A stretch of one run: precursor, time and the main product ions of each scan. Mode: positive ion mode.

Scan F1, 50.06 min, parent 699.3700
{"peakList": [[305.3545,9],[307.3841,5],[323.3157,61],[324.3214,27],[325.3716,34],[340.0910,10],[341.1059,7],[342.0241,18],[519.6137,1],[566.6188,1],[643.5864,3],[682.2340,100],[682.9460,2]]}

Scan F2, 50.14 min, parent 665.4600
{"peakList": [[345.1604,2],[346.1636,3],[347.1655,1],[402.2258,1],[403.2295,2],[440.2063,4],[441.2088,3],[495.2638,4],[496.2679,21],[497.2711,29],[551.3298,4],[552.3306,45],[553.3336,100],[608.3929,3],[609.3961,16],[665.4543,1]]}

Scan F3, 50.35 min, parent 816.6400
{"peakList": [[184.0339,100],[185.0152,23],[185.9958,6],[385.3315,1],[432.3217,5],[551.4029,1],[605.6249,3],[631.6238,20],[675.5798,3],[757.5626,8],[773.6055,3],[798.7289,3],[799.7136,1]]}

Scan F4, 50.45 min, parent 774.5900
{"peakList": [[184.0282,100],[184.9859,11],[185.9898,2],[385.2975,3],[390.2645,9],[605.5836,2],[631.6078,2],[632.6177,4],[633.6256,25],[651.5576,1],[731.5575,13],[756.5837,2]]}

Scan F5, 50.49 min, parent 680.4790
{"peakList": [[184.0160,20],[185.0606,6],[241.2684,3],[283.1865,6],[295.3594,3],[297.3057,4],[309.3051,5],[310.3704,3],[311.2829,84],[323.3795,8],[340.0461,3],[368.2822,3],[369.4155,10],[370.3376,9],[371.4042,3],[441.2566,3],[442.4330,3],[473.5602,5],[474.3997,6],[495.4776,3],[532.9419,4],[537.5996,9],[539.6609,4],[549.6180,4],[567.2538,3],[568.3572,14],[608.4310,3],[623.5091,10],[624.4507,100],[625.2924,3],[644.3743,3],[645.5144,5],[661.4157,9],[662.5381,41],[663.6332,40],[672.4037,6]]}

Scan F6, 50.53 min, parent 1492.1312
{"peakList": [[478.5181,2],[605.7743,10],[704.5309,5],[718.6732,8],[720.8605,2],[732.6738,56],[733.3555,4],[734.7048,12],[742.8533,3],[745.8394,5],[746.7699,100],[747.6183,6],[748.8420,2],[750.2687,1],[758.8400,12],[760.6514,62],[772.6600,2],[773.6426,4],[774.7330,8],[788.7994,10],[789.8790,7],[800.6886,3],[817.7798,2],[831.8853,3],[845.8395,2],[856.8917,3],[892.1031,2],[903.9972,2],[915.6045,6],[929.8705,3],[943.9805,5],[969.7551,5],[971.8152,5],[972.7843,17],[1105.6215,3],[1433.3195,8]]}

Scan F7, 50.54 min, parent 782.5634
{"peakList": [[184.0266,90],[184.7871,2],[390.3818,1],[391.3290,1],[392.3157,1],[419.2676,1],[496.4682,2],[526.4175,1],[577.5816,1],[599.5612,16],[613.5900,2],[627.5773,13],[639.6289,5],[640.6709,12],[641.6483,84],[722.7144,3],[723.5674,100],[724.5847,2],[764.6069,1]]}

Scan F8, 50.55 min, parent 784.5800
{"peakList": [[184.0042,100],[184.9119,4],[522.4540,1],[599.5922,2],[600.6000,3],[601.5264,5],[629.5443,7],[643.6003,24],[723.6628,2],[724.5211,18],[725.5295,36],[741.5367,3]]}

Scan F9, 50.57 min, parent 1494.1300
{"peakList": [[605.7740,2],[606.7079,7],[704.6905,2],[705.7560,5],[706.6920,32],[719.8668,1],[720.7090,7],[722.6985,2],[732.6943,33],[733.6335,25],[734.6658,82],[735.8002,5],[746.7499,22],[747.8016,22],[748.7478,26],[760.6378,100],[761.6932,24],[762.7099,49],[764.6780,2],[774.6229,15],[775.7964,2],[776.7344,9],[788.7488,30],[789.8771,5],[802.7878,4],[819.7399,3],[845.7394,2],[915.7932,5],[916.7604,3],[917.7980,5],[930.6653,1],[943.7977,9],[945.6342,3],[971.8757,7],[973.8739,2],[1435.2322,13]]}

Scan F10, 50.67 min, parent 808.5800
{"peakList": [[183.9942,100],[184.9142,3],[522.3743,1],[526.3613,1],[537.5348,1],[623.5977,3],[625.5388,8],[627.6533,1],[628.7298,3],[639.6851,2],[646.6822,1],[653.5883,3],[654.5436,1],[667.5694,10],[748.6194,6],[749.5368,40],[750.6394,2],[790.5725,4],[791.6514,1]]}

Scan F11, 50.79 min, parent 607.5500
{"peakList": [[247.2138,2],[248.2025,2],[265.2346,8],[266.2411,9],[267.2438,5],[268.2655,3],[321.2754,1],[322.3457,2],[495.2926,8],[532.5849,2],[533.5810,1],[551.3627,100],[552.3358,3]]}

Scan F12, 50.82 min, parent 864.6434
{"peakList": [[184.0293,100],[185.0772,1],[540.5961,2],[552.4872,4],[563.6948,1],[565.6462,2],[577.6630,1],[578.5457,1],[591.6111,1],[593.5886,1],[653.7055,5],[679.6478,11],[733.6473,11],[746.8765,2],[747.6664,7],[782.6494,4],[789.7598,2],[805.7392,2],[846.6909,6],[847.6147,6]]}

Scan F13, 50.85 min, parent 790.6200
{"peakList": [[184.0236,100],[185.0115,25],[186.0177,8],[385.3114,1],[406.2964,7],[526.5061,1],[605.5706,60],[606.4124,1],[649.5834,9],[731.6638,2],[747.5826,2],[772.6206,1],[790.6241,4]]}

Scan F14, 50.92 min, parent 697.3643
{"peakList": [[305.2780,23],[323.3179,100],[339.9903,22],[641.4330,1],[679.7482,13],[680.3920,72]]}

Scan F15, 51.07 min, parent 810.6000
{"peakList": [[183.9909,100],[184.9747,3],[524.3716,2],[526.4016,2],[537.4336,2],[625.5460,14],[626.5298,2],[627.5554,18],[628.4769,1],[629.6740,2],[630.5956,2],[655.5848,5],[669.7087,5],[750.6155,9],[751.5574,93],[752.5903,3],[792.5265,2],[793.5928,2]]}

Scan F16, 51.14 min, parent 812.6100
{"peakList": [[184.0272,74],[185.0236,6],[186.0218,1],[207.9512,2],[341.2804,2],[605.6633,2],[613.6375,1],[627.5814,100],[628.6111,4],[629.5551,2],[671.5942,1],[714.6295,2],[725.5387,2],[751.6338,2],[752.5814,19],[753.5760,11],[793.7730,1],[794.7223,3]]}

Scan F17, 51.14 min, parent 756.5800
{"peakList": [[93.0698,2],[95.0854,5],[96.0888,1],[107.0856,2],[109.1010,4],[119.0854,1],[121.1011,2],[122.1047,1],[123.1166,1],[125.0000,1],[133.1010,2],[135.1165,2],[146.9815,5],[149.1321,1],[163.1477,1],[184.0730,100],[294.3153,5],[295.3189,5],[296.3218,2],[363.2890,19],[364.2917,33],[365.2950,20],[391.3194,2],[392.2926,5],[393.2947,8],[394.2973,4],[551.4908,1],[573.4803,1]]}

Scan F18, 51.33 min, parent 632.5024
{"peakList": [[135.0386,3],[149.1217,3],[189.2037,2],[264.2563,4],[265.2315,12],[266.2630,4],[267.3272,4],[268.2858,3],[273.2921,4],[275.2279,5],[291.2979,8],[292.3615,3],[293.2866,15],[294.3217,5],[321.3347,6],[341.2941,19],[342.3282,11],[346.2913,2],[347.2726,16],[348.2916,7],[349.3821,5],[391.2034,8],[447.1818,29],[503.2703,100],[504.2374,3],[521.4659,3],[557.7037,5],[559.2471,39],[575.5865,3],[576.5760,4],[577.4197,27],[597.4495,8],[602.8599,3],[613.7175,11],[614.7501,38],[615.5411,47]]}

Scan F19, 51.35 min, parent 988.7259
{"peakList": [[406.2090,10],[532.4583,16],[540.3931,14],[561.6200,10],[574.2631,11],[591.7922,10],[597.5262,9],[598.7407,10],[603.5520,14],[606.6407,28],[627.7323,12],[646.7217,21],[660.1131,10],[688.0197,12],[689.7017,44],[713.6239,12],[715.7680,8],[717.8445,9],[748.8510,12],[790.8207,16],[795.5142,20],[887.5452,9],[888.5303,13],[894.4980,13],[907.8212,8],[911.7465,9],[926.7758,8],[942.5594,19],[943.6024,10],[952.0311,10],[953.9415,15],[966.6514,17],[970.8052,100],[971.8124,34],[976.7526,28],[979.9905,42]]}

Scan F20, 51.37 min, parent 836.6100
{"peakList": [[184.0179,41],[184.9741,2],[565.5917,1],[651.5508,100],[652.3495,4],[653.5883,4],[681.7147,3],[776.7141,4],[777.6084,14],[778.5812,2],[818.5013,1]]}

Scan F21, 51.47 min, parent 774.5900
{"peakList": [[184.0269,100],[185.0158,8],[186.0243,2],[385.3177,7],[390.2852,21],[414.3511,1],[589.6306,2],[605.6734,2],[631.6865,1],[632.6943,3],[633.6066,22],[651.6625,1],[731.5044,16],[756.5571,4]]}

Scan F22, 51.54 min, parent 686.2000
{"peakList": [[91.0573,26],[149.0446,71],[150.0432,7],[151.0414,12],[167.0549,25],[221.0839,48],[222.0842,11],[223.0784,15],[225.0428,49],[226.0434,13],[227.0388,19],[239.0945,28],[240.0957,6],[241.0910,7],[268.9795,6],[281.0502,13],[285.0092,49],[286.0090,20],[287.0060,24],[299.0607,21],[300.0611,6],[301.0583,14],[324.9860,9],[326.9826,10],[341.0171,43],[342.0172,22],[343.0155,41],[355.0694,19],[356.0700,11],[357.0663,21],[359.0278,95],[360.0276,48],[361.0251,100],[400.9857,9],[402.9812,11],[420.9893,11]]}

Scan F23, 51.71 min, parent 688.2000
{"peakList": [[91.0574,11],[149.0444,28],[150.0431,6],[151.0412,16],[167.0549,13],[221.0838,25],[222.0852,10],[223.0794,17],[225.0428,22],[226.0428,10],[227.0388,21],[239.0941,16],[240.0941,8],[241.0912,13],[285.0090,10],[286.0083,8],[287.0056,18],[299.0606,8],[301.0582,10],[341.0167,16],[342.0167,15],[343.0149,40],[344.0161,20],[345.0141,18],[355.0693,15],[356.0686,16],[357.0667,42],[358.0670,21],[359.0296,36],[360.0280,36],[361.0252,100],[362.0257,46],[363.0226,41],[431.0862,21],[432.0864,11],[433.0840,17]]}

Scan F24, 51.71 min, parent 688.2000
{"peakList": [[221.1457,2],[222.0412,1],[223.0303,2],[268.9837,1],[281.1054,1],[283.0099,2],[297.0261,1],[341.0162,5],[342.0112,5],[342.9861,16],[343.9962,7],[344.9922,8],[355.0543,6],[356.0487,6],[357.0554,20],[358.0391,9],[359.0482,10],[361.0968,1],[429.0916,13],[430.0937,24],[431.0953,100],[432.0821,54],[433.0820,84],[447.1140,3],[448.1237,2],[449.1198,3],[655.2079,2],[670.7251,1],[671.4716,2]]}

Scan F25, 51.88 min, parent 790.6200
{"peakList": [[184.0486,54],[185.0202,16],[186.0099,4],[406.3940,2],[591.6555,1],[605.5967,100],[606.7614,1],[649.5921,13],[731.6204,2],[747.5974,3]]}

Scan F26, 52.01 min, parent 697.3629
{"peakList": [[151.0419,1],[153.1459,1],[305.2653,16],[311.3195,5],[323.3167,100],[339.9748,25],[551.6084,2],[573.6198,5],[585.5169,4],[599.5392,4],[641.5050,43],[678.4985,3],[679.6818,13],[680.3428,76]]}

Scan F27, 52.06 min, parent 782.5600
{"peakList": [[184.0301,53],[184.8427,2],[294.2863,2],[295.2995,1],[364.3544,1],[365.3398,1],[389.3138,18],[390.3176,35],[391.3300,23],[392.2986,57],[393.2975,84],[394.3002,43],[496.4250,1],[497.3894,1],[513.4112,1],[514.4079,1],[526.4176,2],[577.6774,1],[599.5521,19],[602.6349,7],[620.6810,4],[627.5854,9],[628.6527,1],[639.7360,2],[640.6413,3],[641.6331,39],[723.5261,100],[724.4899,3],[763.6924,2],[764.6461,24],[765.4367,1]]}

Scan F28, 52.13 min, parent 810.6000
{"peakList": [[184.0311,100],[184.9296,5],[524.4373,2],[526.3707,1],[537.5393,1],[551.5764,1],[625.6010,16],[626.5917,2],[627.6128,12],[629.6716,1],[630.6498,2],[648.7740,1],[655.6254,8],[669.6308,14],[749.7630,1],[750.6106,10],[751.6002,71],[752.6142,2],[792.8116,1],[793.7145,2]]}

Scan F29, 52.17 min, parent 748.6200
{"peakList": [[184.0506,86],[185.0319,19],[186.0307,7],[266.2778,3],[359.2675,2],[364.2836,98],[385.2880,40],[390.2853,6],[563.5867,3],[605.6027,10],[606.6382,13],[607.6087,100],[608.2980,4],[705.5798,3],[730.5675,16],[731.3210,2]]}

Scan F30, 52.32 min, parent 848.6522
{"peakList": [[184.0104,100],[184.7936,3],[526.3436,3],[538.4908,3],[549.5518,5],[551.4965,2],[575.5989,3],[577.5928,4],[603.6856,2],[649.5753,3],[662.7045,1],[663.7385,7],[665.6961,3],[707.6337,73],[708.6320,1],[747.6373,4],[788.4962,10],[789.6996,6],[829.8461,1],[830.6083,1],[831.6532,2]]}

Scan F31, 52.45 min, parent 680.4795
{"peakList": [[184.0318,3],[309.2625,1],[311.3422,1],[567.3693,6],[568.4009,7],[606.9977,1],[622.6078,3],[623.4768,22],[624.4659,100],[625.5267,2],[660.4232,1],[661.9323,1],[662.6388,13],[663.5386,8],[672.0281,1]]}

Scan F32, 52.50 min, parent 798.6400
{"peakList": [[184.0122,100],[185.0271,3],[459.2809,2],[460.2660,1],[504.3914,1],[510.4930,1],[558.4805,1],[599.6187,2],[613.6033,3],[615.6743,1],[656.8138,1],[657.6376,39],[664.5200,1],[738.6099,5],[739.5381,10],[755.6062,4],[780.6997,2]]}

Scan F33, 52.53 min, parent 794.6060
{"peakList": [[184.0166,83],[185.0654,2],[378.2678,2],[390.2817,3],[406.3054,2],[417.4053,1],[508.3988,1],[523.5365,2],[526.4126,2],[589.6853,1],[609.6661,1],[611.5853,2],[614.6185,11],[616.6573,1],[632.6323,4],[639.5791,4],[652.6770,2],[653.5970,100],[654.3870,2],[734.6444,1],[735.5630,72],[736.5432,2],[751.6887,2],[776.4925,2]]}

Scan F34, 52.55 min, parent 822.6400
{"peakList": [[184.0359,100],[185.0439,4],[523.5807,1],[526.3652,3],[536.5788,1],[549.5148,4],[551.5714,3],[554.4557,2],[623.5922,1],[637.6052,4],[639.5875,3],[681.6310,65],[762.6483,5],[763.6257,26],[764.6302,1],[804.4281,2]]}

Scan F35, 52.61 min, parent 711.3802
{"peakList": [[151.0553,1],[237.2663,2],[263.2587,1],[319.3688,22],[336.0876,1],[337.3338,100],[339.9770,22],[350.3064,1],[351.2561,1],[564.6819,2],[565.7176,2],[575.5687,3],[586.6389,2],[587.6254,1],[591.5215,1],[612.6716,1],[613.6223,2],[652.6288,1],[655.6154,9],[692.7875,4],[693.7688,14],[694.3887,55]]}

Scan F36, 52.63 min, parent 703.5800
{"peakList": [[184.0429,100],[339.2685,12],[340.2794,12],[364.2602,52],[365.2716,46],[390.3081,2],[391.2763,2],[392.2862,2],[393.2965,2],[647.5832,2],[685.6020,28]]}

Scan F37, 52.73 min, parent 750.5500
{"peakList": [[91.0541,2],[93.0698,2],[95.0855,3],[105.0703,1],[107.0851,1],[109.1013,1],[117.0700,1],[119.0849,2],[121.1007,2],[124.9998,1],[129.0542,1],[131.0852,2],[133.1006,2],[145.1008,2],[147.1171,1],[161.1324,1],[164.0075,1],[184.0729,100],[185.0766,26],[186.0773,14],[187.0815,1],[203.1793,1],[266.2829,4],[292.2989,2],[294.3172,2],[359.2576,2],[361.2732,5],[364.2601,5],[387.2883,21],[390.2762,2],[392.3005,1]]}

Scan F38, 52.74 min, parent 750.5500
{"peakList": [[184.0175,13],[185.0057,4],[186.0253,1],[266.2607,3],[359.2552,8],[361.2781,17],[364.2747,100],[365.2494,6],[366.2819,2],[385.3178,1],[386.3016,2],[387.3063,45],[390.2823,66],[391.1540,2],[392.3159,30],[510.4273,2],[609.5918,16],[626.6489,1],[707.5090,3],[732.5984,30]]}

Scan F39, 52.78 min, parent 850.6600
{"peakList": [[184.0170,100],[184.9913,7],[551.6019,3],[564.4468,2],[577.5389,5],[651.5621,16],[665.6697,1],[667.6460,2],[709.6643,6],[791.5721,2],[832.4550,2],[833.5732,1]]}

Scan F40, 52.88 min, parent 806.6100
{"peakList": [[184.0324,20],[184.9151,1],[294.3088,4],[361.2829,17],[385.2764,4],[386.3032,6],[387.2785,4],[389.3376,3],[390.3690,2],[392.3177,100],[415.3483,51],[417.3671,1],[418.3225,9],[420.3515,14],[421.3530,23],[422.3500,12],[446.3552,95],[446.9816,4],[538.3956,2],[607.6226,4],[651.5798,1],[664.8207,1],[665.6574,23],[747.5535,5],[762.6006,2],[763.6114,1],[787.8913,3],[788.6790,30],[789.6642,1]]}

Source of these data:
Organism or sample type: Homo sapiens
MS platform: LTQ Orbitrap Velos
Preparation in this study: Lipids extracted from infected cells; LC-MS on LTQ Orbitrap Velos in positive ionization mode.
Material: cells
Dose: MOI 5
Method: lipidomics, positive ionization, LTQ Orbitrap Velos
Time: 0 h post-infection
Strain: 2B4
Treatment: mock infection
Title: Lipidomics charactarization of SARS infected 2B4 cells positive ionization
